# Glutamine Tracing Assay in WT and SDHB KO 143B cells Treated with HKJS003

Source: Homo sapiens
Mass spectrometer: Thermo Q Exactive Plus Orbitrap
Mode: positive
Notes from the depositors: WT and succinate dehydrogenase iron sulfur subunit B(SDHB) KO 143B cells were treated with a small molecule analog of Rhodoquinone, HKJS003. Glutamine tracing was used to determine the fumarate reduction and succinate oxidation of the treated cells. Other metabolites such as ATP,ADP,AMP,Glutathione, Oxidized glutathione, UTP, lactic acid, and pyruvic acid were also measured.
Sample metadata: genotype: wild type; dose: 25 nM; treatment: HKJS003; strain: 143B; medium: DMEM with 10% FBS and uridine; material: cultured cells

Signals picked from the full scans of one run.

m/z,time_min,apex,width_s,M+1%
114.092,7.00,4.7e5,46,-
74.097,7.03,1.3e7,14,-
113.108,7.03,1.6e6,30,-
128.071,7.03,1.5e6,14,7
123.041,7.03,9.7e5,94,14
100.113,7.03,5.6e5,9,-
88.076,7.08,3.8e6,19,-
163.116,7.08,9.4e5,6,-
164.067,7.08,5.0e5,94,-
104.107,7.12,1.1e6,6,-
128.954,7.12,7.4e5,13,-
86.097,7.12,5.8e5,10,-
114.067,7.17,6.7e5,7,-
162.113,7.20,2.7e7,13,8
74.097,7.20,1.3e7,6,-
173.092,7.20,5.6e5,14,10
72.081,7.22,8.0e5,39,-
74.097,7.25,1.5e7,9,0
130.159,7.25,1.0e7,78,0
146.118,7.25,8.6e6,13,7
88.076,7.25,3.9e6,12,-
160.133,7.25,9.5e5,14,10
114.067,7.25,6.9e5,6,-
83.061,7.25,6.0e5,27,5
144.102,7.27,5.7e5,13,-
175.108,7.29,1.1e6,12,9
188.035,7.29,7.6e5,10,5
203.053,7.29,4.5e5,14,8
166.053,7.32,3.5e6,13,7
86.097,7.32,4.9e5,13,-
149.027,7.32,4.0e5,13,-
74.097,7.37,1.3e7,7,-
269.040,7.39,5.6e5,12,-
247.058,7.44,1.8e6,10,8
90.092,7.44,7.8e5,30,-
168.077,7.44,6.6e5,9,9
713.067,7.61,1.2e6,12,7
711.070,7.61,9.8e5,12,9
338.050,7.61,6.5e5,12,-
717.061,7.61,5.6e5,12,7
446.054,7.61,5.6e5,10,-
499.057,7.61,5.4e5,10,-
709.073,7.61,5.4e5,10,9
340.047,7.61,5.3e5,12,-
444.057,7.61,4.9e5,10,-
497.060,7.61,3.9e5,12,-
212.095,7.68,1.3e7,37,-
74.061,7.68,1.3e6,4,-
139.123,7.68,9.6e5,45,-
282.118,7.68,6.2e5,9,15
214.091,7.68,5.9e5,36,-
289.157,7.70,6.9e5,16,-
205.068,7.73,7.4e5,9,-
74.061,7.75,4.2e6,6,-
247.140,7.75,6.4e5,10,12
164.030,7.77,1.4e6,16,4
260.172,7.77,6.2e5,11,12
110.072,7.77,5.1e5,6,-
113.108,7.80,1.7e6,35,-
263.074,7.80,6.5e5,11,10
406.132,7.80,5.8e5,13,-
194.103,7.80,4.8e5,14,-
111.092,7.82,9.3e5,59,-
250.051,7.82,8.8e5,14,9
214.067,7.82,4.7e5,13,-
120.066,7.85,4.2e7,11,5
102.055,7.85,8.8e6,11,5
74.061,7.85,7.8e6,6,3
234.077,7.85,4.5e6,13,9
213.099,7.85,1.2e6,39,-
203.053,7.85,1.1e6,13,-
251.124,7.85,7.3e5,10,-
104.107,7.85,6.8e5,6,-
391.102,7.85,4.8e5,10,12
380.151,7.85,4.5e5,11,30
110.072,7.87,2.2e6,6,9
139.123,7.87,1.0e6,16,12
86.097,7.87,4.9e5,29,-
219.134,7.87,4.3e5,10,-
74.061,7.89,5.9e6,9,4
335.095,7.89,1.3e6,10,12
156.077,7.92,1.0e7,11,-
88.076,7.92,4.0e6,32,-
119.090,7.92,4.3e5,30,-
280.092,7.94,3.9e7,13,9
90.055,7.94,2.8e6,4,-
221.019,7.94,8.7e5,14,-
491.180,7.94,8.0e5,10,-
296.066,7.97,5.0e6,16,8
132.066,7.97,4.3e6,14,7
74.097,8.01,1.6e7,17,5
132.066,8.01,3.7e6,7,8
132.081,8.01,1.1e6,16,-
269.095,8.01,7.9e5,13,34
86.061,8.01,5.2e5,21,-
537.195,8.04,1.7e7,11,19
133.080,8.04,9.4e6,13,2
526.198,8.04,6.4e6,9,49
794.298,8.04,2.6e6,9,29
91.052,8.04,2.3e6,13,-
654.749,8.04,2.1e6,7,55
258.121,8.04,1.9e6,14,-
114.067,8.04,1.3e6,20,-
553.169,8.04,1.2e6,11,24
258.129,8.04,1.2e6,13,-
397.646,8.04,1.2e6,11,30
665.747,8.04,7.1e5,7,40
537.697,8.04,5.6e5,7,-
132.077,8.06,1.9e8,13,0
104.107,8.06,9.1e6,14,8
90.055,8.06,8.4e6,13,-
362.084,8.06,3.0e6,10,-
284.106,8.06,3.0e6,11,9
133.074,8.06,2.5e6,14,-
262.103,8.06,1.8e6,9,16
336.087,8.06,1.3e6,14,-
125.000,8.06,7.5e5,9,-
261.604,8.06,5.9e5,9,-
258.110,8.08,4.8e8,14,9
515.213,8.08,2.8e7,10,17
184.073,8.08,1.9e6,14,9
259.107,8.08,1.9e6,13,-
389.179,8.08,1.9e6,11,13
446.159,8.08,7.6e5,16,25
361.087,8.08,7.4e5,10,-
283.110,8.08,7.1e5,10,-
230.186,8.08,6.0e5,14,-
772.316,8.08,5.2e5,9,-
126.022,8.11,3.6e6,6,-
523.199,8.11,4.8e5,14,-
89.055,8.13,1.9e7,4,-
129.066,8.13,1.8e6,14,-
258.140,8.13,5.0e5,10,-
107.079,8.16,3.0e6,6,-
136.076,8.16,1.2e6,17,-
316.140,8.16,1.2e6,13,-
469.198,8.16,3.9e5,17,-
138.068,8.18,1.6e6,6,-
146.165,8.20,1.3e6,71,-
405.209,8.20,1.2e6,14,-
131.053,8.20,8.6e5,6,-
348.070,8.20,5.6e5,16,-
101.071,8.20,4.9e5,14,-
74.097,8.23,1.7e7,10,-
180.103,8.23,4.9e5,16,-
154.107,8.23,4.7e5,13,-
136.080,8.23,4.2e5,13,-
126.022,8.25,1.1e7,13,2
154.078,8.25,2.1e6,7,-
136.057,8.25,1.7e6,14,-
171.077,8.25,1.2e6,14,-
154.073,8.25,1.2e6,10,-
154.100,8.25,1.1e6,16,-
136.052,8.25,1.0e6,13,-
89.042,8.25,7.0e5,10,-
148.074,8.25,6.1e5,17,-
154.148,8.25,5.4e5,16,-
167.049,8.25,4.6e5,18,-
136.046,8.25,4.4e5,11,-
136.042,8.25,4.4e5,13,-
137.066,8.25,4.3e5,13,-
177.090,8.27,3.2e7,14,2
147.077,8.27,1.8e7,14,5
130.050,8.27,1.7e7,14,7
153.090,8.27,8.8e6,16,20
88.052,8.27,4.7e6,8,-
170.058,8.27,2.9e6,13,-
110.027,8.27,1.2e6,14,-
529.132,8.27,3.9e5,8,-
154.087,8.30,5.9e8,14,0
136.064,8.30,5.2e8,14,0
89.055,8.30,1.3e8,10,-
153.084,8.30,2.5e7,14,-
135.061,8.30,2.3e7,14,-
107.079,8.30,1.1e7,13,-
664.116,8.30,6.4e6,14,29
84.045,8.30,3.4e6,16,-
110.072,8.30,2.8e6,17,-
107.066,8.30,2.3e6,14,-
134.057,8.30,1.9e6,14,-
176.087,8.30,1.3e6,16,-
83.060,8.30,1.2e6,13,-
307.167,8.30,7.6e5,17,-
82.052,8.30,5.0e5,14,-
118.053,8.30,4.2e5,16,-
88.076,8.32,3.8e6,8,5
152.081,8.32,2.0e6,14,-
152.093,8.32,4.9e5,16,-
154.082,8.34,2.2e6,7,-
154.075,8.34,7.8e5,13,-
89.059,8.34,5.6e5,14,-
363.087,8.34,4.7e5,11,-
146.092,8.37,2.2e6,13,-
123.056,8.37,1.6e6,14,-
74.097,8.39,1.7e7,7,-
158.059,8.39,7.5e5,20,-
272.172,8.39,4.9e5,34,-
176.069,8.41,6.4e6,18,-
113.108,8.41,2.3e6,37,-
244.166,8.41,4.8e5,35,-
